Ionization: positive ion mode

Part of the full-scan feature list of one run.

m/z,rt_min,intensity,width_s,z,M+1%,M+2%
257.975,3.28,7.5e3,9,-,-,-
666.345,3.28,5.3e3,2,2,62,-
553.471,3.28,2.9e3,3,-,-,-
203.063,3.28,9.4e3,4,-,-,-
740.700,3.28,8.7e3,2,3,126,-
739.154,3.28,7.6e3,2,2,48,-
591.525,3.28,6.2e3,3,-,-,-
591.727,3.28,5.6e3,3,-,-,-
553.673,3.28,5.0e3,3,-,-,-
738.898,3.28,4.7e3,3,2,138,-
553.875,3.28,4.4e3,3,-,-,-
691.839,3.28,3.8e3,3,2,57,-
591.323,3.28,3.7e3,2,-,-,-
796.383,3.28,3.4e3,2,3,132,-
554.075,3.28,2.9e3,3,-,-,-
668.819,3.28,2.8e3,3,-,-,-
881.946,3.28,2.5e3,2,2,110,-
738.905,3.29,4.3e3,4,1,48,-
591.929,3.29,3.0e3,3,-,-,-
315.076,3.30,4.2e3,3,-,-,-
235.150,3.31,3.6e3,2,-,-,-
249.918,3.31,2.7e3,6,-,-,-
736.381,3.31,1.0e4,2,2,81,-
642.515,3.31,5.0e3,3,-,-,-
802.887,3.31,3.9e3,3,-,-,-
642.714,3.31,3.6e3,3,-,-,-
642.111,3.31,2.9e3,3,-,-,-
271.913,3.31,2.5e3,3,-,-,-
642.314,3.32,5.5e3,3,-,-,-
503.906,3.32,3.4e3,3,3,72,-
660.291,3.32,2.7e3,3,-,-,-
602.853,3.32,4.0e3,2,2,67,-
802.642,3.32,3.5e3,3,2,77,-
285.131,3.32,2.8e3,3,-,-,-
840.838,3.33,1.3e4,3,2,84,-
248.165,3.33,1.2e4,3,-,-,-
185.114,3.33,1.1e4,2,-,-,-
859.810,3.33,9.1e3,3,2,83,-
369.144,3.33,4.8e3,2,-,-,-
851.824,3.33,4.6e3,3,2,78,-
790.386,3.33,4.3e3,3,-,-,-
769.611,3.33,2.8e3,2,-,-,-
586.191,3.33,2.7e3,3,-,-,-
798.574,3.33,2.7e3,2,-,-,-
952.857,3.33,2.6e3,3,-,-,-
790.791,3.33,2.6e3,3,-,-,-
987.222,3.33,1.4e4,3,-,-,-
757.714,3.33,7.2e3,2,3,116,-
798.174,3.33,5.2e3,2,-,-,-
996.958,3.33,4.3e3,3,2,103,-
714.897,3.33,3.9e3,3,-,-,-
790.587,3.33,3.7e3,3,-,-,-
798.368,3.33,3.5e3,3,-,-,-
952.637,3.33,3.4e3,5,-,-,-
247.086,3.33,2.8e3,3,-,-,-
361.138,3.33,2.8e3,3,-,-,-
578.275,3.33,2.6e3,2,-,-,-
665.148,3.33,2.5e3,2,-,-,-
992.967,3.33,2.5e3,2,2,98,-
714.728,3.34,7.1e3,4,-,-,-
797.975,3.34,6.2e3,3,-,-,-
790.186,3.34,4.1e3,3,-,-,-
846.369,3.34,3.9e3,3,-,-,-
939.743,3.34,3.5e3,3,3,98,-
993.216,3.34,3.0e3,3,-,-,-
472.277,3.34,3.0e3,4,2,47,-
996.715,3.34,2.7e3,3,2,184,-
846.466,3.34,2.6e3,2,-,-,-
846.069,3.34,9.1e3,4,-,-,-
705.308,3.34,7.7e3,3,-,-,-
779.521,3.34,5.6e3,4,-,-,-
650.975,3.34,4.9e3,3,-,-,-
846.269,3.34,4.7e3,2,-,-,-
939.848,3.34,4.3e3,4,-,-,-
857.571,3.34,4.1e3,4,-,-,-
939.731,3.34,3.3e3,4,3,106,-
939.628,3.34,2.8e3,4,3,162,-
952.408,3.34,2.7e3,4,3,103,-
118.064,3.35,6.2e3,4,-,-,-
857.468,3.35,5.2e3,4,-,-,-
741.623,3.35,2.7e3,3,-,-,-
659.669,3.35,2.6e3,4,-,-,-
272.933,3.35,1.0e4,54,-,-,-
952.520,3.35,3.1e3,4,-,-,-
940.182,3.35,3.0e3,5,-,-,-
282.903,3.36,4.3e3,21,-,-,-
241.149,3.36,3.0e3,3,-,-,-
465.553,3.36,8.7e3,3,3,79,-
769.245,3.36,8.7e3,3,-,-,-
536.280,3.36,8.1e3,3,2,51,-
697.825,3.36,6.4e3,3,2,72,-
536.782,3.36,4.9e3,3,2,51,-
689.838,3.36,3.6e3,3,2,74,-
583.774,3.37,3.6e3,3,-,-,-
703.270,3.37,3.5e3,3,3,121,-
583.522,3.37,2.8e3,3,2,92,-
690.619,3.37,2.7e3,2,3,103,-
257.135,3.37,4.0e3,4,-,-,-
651.054,3.38,3.0e3,2,-,-,-
271.916,3.38,2.6e3,3,-,-,-
